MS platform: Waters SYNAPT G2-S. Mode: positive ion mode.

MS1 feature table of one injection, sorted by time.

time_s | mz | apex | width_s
24 | 550.1628 | 6.9e2 | 26
27 | 576.2643 | 8.7e2 | 47
32 | 409.2838 | 7.6e2 | 54
32 | 789.1723 | 6.7e2 | 29
32 | 748.1676 | 6.2e2 | 50
32 | 650.1140 | 5.5e2 | 16
36 | 783.1317 | 1.3e3 | 16
36 | 709.1365 | 9.4e2 | 29
36 | 717.2483 | 9.3e2 | 42
36 | 607.2883 | 5.5e2 | 17
36 | 224.1277 | 4.7e2 | 45
40 | 538.1579 | 1.4e3 | 55
40 | 762.2216 | 1.2e3 | 55
40 | 839.2630 | 8.3e2 | 33
40 | 824.1771 | 5.6e2 | 29
40 | 821.2268 | 4.7e2 | 26
44 | 833.2389 | 4.5e3 | 42
44 | 427.3880 | 7.2e2 | 29
44 | 799.3263 | 6.9e2 | 22
44 | 195.1849 | 5.1e2 | 29
48 | 811.1296 | 2.2e3 | 80
48 | 744.1910 | 1.3e3 | 50
48 | 831.2424 | 7.9e2 | 33
48 | 429.2384 | 7.4e2 | 33
48 | 499.1528 | 5.3e2 | 38
53 | 825.2755 | 1.9e3 | 24
53 | 835.2189 | 1.5e3 | 42
53 | 514.5327 | 1.5e3 | 59
53 | 841.1694 | 9.1e2 | 42
53 | 805.2396 | 8.4e2 | 21
53 | 687.1789 | 8.3e2 | 38
53 | 661.3786 | 6.7e2 | 45
57 | 789.2125 | 1.9e3 | 50
57 | 691.2374 | 7.2e2 | 33
62 | 830.2281 | 3.6e3 | 42
62 | 649.1187 | 1.9e3 | 50
62 | 825.3030 | 9.9e2 | 50
62 | 687.1615 | 9.5e2 | 42
62 | 643.2147 | 6.7e2 | 24
62 | 838.2046 | 6.4e2 | 21
65 | 743.2019 | 3.9e3 | 30
65 | 613.1843 | 2.0e3 | 21
65 | 774.2218 | 1.5e3 | 50
65 | 837.2452 | 8.8e2 | 45
65 | 702.0646 | 6.9e2 | 42
65 | 812.1395 | 4.8e2 | 29
69 | 819.2320 | 7.8e2 | 34
78 | 311.2363 | 6.5e3 | 17
78 | 814.2017 | 2.3e3 | 42
86 | 345.2038 | 6.6e3 | 26
86 | 267.2096 | 3.7e3 | 34
91 | 109.1014 | 2.8e3 | 35
121 | 664.3406 | 6.6e3 | 12
121 | 590.1919 | 6.5e3 | 26
121 | 594.2802 | 5.1e3 | 26
121 | 531.2091 | 4.1e3 | 21
125 | 450.2649 | 5.0e3 | 17
125 | 126.0222 | 4.5e3 | 21
125 | 335.2350 | 4.2e3 | 25
125 | 360.2728 | 4.2e3 | 17
125 | 536.2376 | 1.6e3 | 16
129 | 760.2180 | 5.0e3 | 33
129 | 536.2615 | 4.9e3 | 16
129 | 722.5063 | 2.9e3 | 30
129 | 701.4041 | 2.1e3 | 33
129 | 153.1022 | 1.0e3 | 33
134 | 574.2173 | 4.8e3 | 26
134 | 417.2595 | 4.4e3 | 30
134 | 414.2139 | 4.0e3 | 33
134 | 389.1727 | 3.9e3 | 25
134 | 373.2336 | 2.7e3 | 33
134 | 288.2885 | 1.9e3 | 25
134 | 550.3394 | 1.9e3 | 33
134 | 154.0496 | 1.5e3 | 21
134 | 411.1839 | 1.2e3 | 37
134 | 831.4874 | 1.1e3 | 25
134 | 771.5082 | 1.1e3 | 22
137 | 593.3628 | 6.3e3 | 47
137 | 637.3882 | 5.2e3 | 38
137 | 453.1650 | 4.2e3 | 33
137 | 825.5550 | 2.5e3 | 47
137 | 812.6051 | 2.2e3 | 42
137 | 785.4498 | 2.1e3 | 56
137 | 724.0910 | 1.9e3 | 21
137 | 849.5001 | 1.9e3 | 26
137 | 816.4908 | 1.7e3 | 38
137 | 481.1830 | 1.6e3 | 149
137 | 485.3551 | 1.6e3 | 21
137 | 768.4897 | 1.4e3 | 43
137 | 217.1038 | 1.3e3 | 51
142 | 769.4723 | 2.3e3 | 42
142 | 825.5469 | 1.6e3 | 64
142 | 634.1069 | 1.5e3 | 93
142 | 705.2407 | 1.4e3 | 96
142 | 503.1059 | 1.0e3 | 38
146 | 805.4143 | 4.8e3 | 12
146 | 761.3880 | 4.6e3 | 17
146 | 782.1440 | 3.7e3 | 162
146 | 540.2819 | 2.4e3 | 37
146 | 118.0864 | 1.7e3 | 140
